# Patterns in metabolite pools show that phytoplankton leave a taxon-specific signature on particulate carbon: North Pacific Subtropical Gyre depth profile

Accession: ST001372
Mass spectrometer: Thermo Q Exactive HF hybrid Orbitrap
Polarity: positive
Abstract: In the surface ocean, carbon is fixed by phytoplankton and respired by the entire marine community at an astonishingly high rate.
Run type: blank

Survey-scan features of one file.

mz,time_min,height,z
296.243,3.60,7.3e4,-
122.072,3.61,4.5e5,-
138.103,3.61,3.0e5,-
140.118,3.61,1.3e5,-
171.124,3.61,6.9e4,-
432.281,3.61,1.8e5,1
460.312,3.61,5.5e4,-
415.254,3.62,5.4e4,-
141.047,3.63,6.4e5,-
112.087,3.63,3.5e5,-
127.039,3.63,3.5e5,-
110.061,3.63,2.4e5,-
111.081,3.63,5.7e4,-
196.061,3.64,5.4e4,-
241.105,3.67,1.4e5,-
236.149,3.67,9.3e4,-
219.123,3.67,9.3e4,-
113.060,3.68,3.0e5,-
264.181,3.68,1.6e5,-
446.260,3.69,7.2e4,-
136.062,3.70,3.4e5,-
141.047,3.71,3.2e5,-
399.223,3.71,3.3e5,1
444.281,3.71,3.0e5,1
136.087,3.71,1.2e5,-
421.205,3.72,2.4e5,1
262.165,3.73,2.1e5,1
173.081,3.73,1.8e5,-
234.134,3.73,1.4e5,-
326.181,3.73,1.0e5,-
216.095,3.73,9.8e4,-
309.155,3.73,5.4e4,-
354.213,3.74,6.7e4,-
375.163,3.74,3.6e5,1
335.170,3.74,3.4e5,1
239.089,3.74,3.3e5,-
398.239,3.75,5.7e5,1
353.181,3.75,6.4e4,-
171.102,3.75,6.5e4,-
476.271,3.77,8.7e4,-
110.061,3.78,5.8e5,-
130.087,3.78,4.5e5,-
96.045,3.78,4.1e5,-
126.055,3.78,3.2e5,-
143.034,3.78,1.9e5,-
144.102,3.78,1.8e5,-
249.134,3.78,1.6e5,-
251.186,3.78,1.6e5,-
155.070,3.78,1.5e5,-
200.038,3.78,1.4e5,-
142.086,3.78,1.4e5,-
213.112,3.78,1.2e5,-
140.071,3.78,1.1e5,-
216.096,3.78,1.0e5,-
124.076,3.78,1.0e5,-
154.087,3.78,1.0e5,-
158.118,3.78,9.3e4,-
196.126,3.78,9.3e4,-
156.102,3.78,8.5e4,-
129.055,3.78,8.0e4,-
171.101,3.78,7.5e4,-
185.117,3.78,6.0e4,-
122.060,3.78,5.9e4,-
156.139,3.78,5.5e4,-
217.107,3.79,3.8e5,-
343.137,3.80,1.1e5,-
321.155,3.81,8.9e4,-
111.021,3.82,3.1e5,-
366.213,3.82,1.4e5,1
338.181,3.82,1.3e5,-
458.260,3.82,5.0e4,-
430.229,3.82,9.3e4,-
217.107,3.83,2.4e5,-
111.021,3.84,3.0e5,-
171.102,3.84,5.2e4,-
370.208,3.85,4.3e5,1
398.239,3.85,2.9e5,1
375.163,3.85,2.1e5,1
335.170,3.85,2.0e5,1
170.118,3.86,5.9e4,-
293.160,3.88,5.3e4,-
310.186,3.88,1.1e5,-
338.218,3.88,6.6e4,-
153.114,3.90,9.7e4,-
98.985,3.91,1.2e5,-
172.133,3.91,7.0e4,-
183.078,3.92,1.2e5,-
171.102,3.92,5.1e4,-
152.017,3.93,1.2e5,-
216.096,3.96,9.3e4,-
229.107,3.97,5.2e5,1
192.570,3.97,2.6e5,2
211.097,3.97,2.6e5,1
348.202,3.97,7.1e4,-
389.112,3.97,5.4e4,-
363.213,3.97,4.9e4,-
305.160,3.98,1.4e5,-
200.557,3.98,7.8e4,-
290.160,3.98,1.3e5,-
141.047,3.99,5.4e5,-
127.039,3.99,1.8e5,-
126.055,3.99,9.7e4,-
156.991,4.00,2.7e5,-
342.153,4.00,5.8e5,1
111.021,4.00,5.0e5,-
365.229,4.00,2.4e5,1
200.991,4.00,5.3e4,-
240.087,4.00,4.9e4,-
243.123,4.02,5.7e5,1
306.191,4.02,5.5e5,1
283.115,4.02,1.9e5,1
278.160,4.02,1.3e5,-
287.397,4.02,5.6e4,-
185.081,4.02,5.5e4,-
97.065,4.03,9.4e4,-
212.119,4.04,6.9e4,-
123.046,4.04,5.4e4,-
110.072,4.06,1.9e5,-
171.102,4.06,4.9e4,-
303.884,4.07,1.5e5,-
192.570,4.08,1.4e5,-
327.142,4.09,5.3e5,1
322.186,4.09,4.9e5,1
229.107,4.09,2.8e5,1
305.160,4.10,8.6e4,-
141.047,4.11,5.7e5,-
127.039,4.11,2.4e5,-
110.061,4.11,1.5e5,-
126.055,4.11,1.0e5,-
171.102,4.11,5.1e4,-
343.137,4.12,1.4e5,-
338.181,4.12,1.3e5,-
476.307,4.12,1.0e5,-
144.138,4.13,1.1e5,-
366.213,4.13,8.2e4,-
303.144,4.14,8.3e4,-
123.046,4.14,5.7e4,-
542.245,4.16,5.4e4,-
355.139,4.16,6.9e4,-
345.155,4.16,5.8e4,-
306.191,4.18,1.6e5,-
283.115,4.18,5.6e4,-
507.208,4.18,6.6e4,-
123.046,4.18,5.6e4,-
301.129,4.20,6.1e4,-
127.039,4.22,3.5e5,-
231.116,4.22,3.1e5,-
126.055,4.22,1.7e5,-
110.061,4.22,1.7e5,-
113.024,4.22,9.1e4,-
158.081,4.22,7.1e4,-
171.102,4.22,6.7e4,-
113.035,4.22,6.6e4,-
132.102,4.22,6.1e4,-
173.118,4.22,5.4e4,-
139.050,4.22,5.3e4,-
417.159,4.23,6.8e4,-
382.150,4.23,2.1e5,-
260.067,4.23,9.1e4,-
231.567,4.23,8.7e4,-
382.157,4.23,5.1e4,-
252.080,4.24,2.8e5,2
405.135,4.24,2.2e5,-
384.162,4.24,2.1e5,1
241.102,4.24,1.5e5,-
445.169,4.24,1.3e5,1
423.187,4.24,7.1e4,-
249.088,4.24,6.3e4,-
504.302,4.24,5.2e4,-
440.213,4.25,3.9e5,-
347.134,4.26,1.0e5,-
153.055,4.27,1.7e5,-
123.046,4.27,6.0e4,-
141.047,4.31,5.7e5,-
127.039,4.31,2.5e5,-
126.055,4.31,1.2e5,-
243.123,4.31,1.2e5,-
236.072,4.31,5.3e4,-
111.021,4.32,3.4e5,-
338.181,4.32,6.1e4,-
370.208,4.33,4.2e5,1
398.239,4.33,9.5e4,-
366.176,4.33,7.5e4,-
123.046,4.33,6.5e4,-
366.213,4.33,6.2e4,-
428.213,4.33,5.3e4,-
474.255,4.34,1.4e5,-
394.208,4.34,1.2e5,-
371.132,4.34,1.0e5,-
375.163,4.34,7.2e4,-
353.181,4.34,6.4e4,-
502.287,4.34,6.2e4,-
479.211,4.34,5.9e4,-
349.150,4.34,5.4e4,-
441.217,4.34,8.4e4,-
251.584,4.35,1.3e5,2
231.116,4.36,2.0e5,-
171.102,4.36,5.2e4,-
179.093,4.38,7.3e4,-
361.150,4.38,1.2e5,-
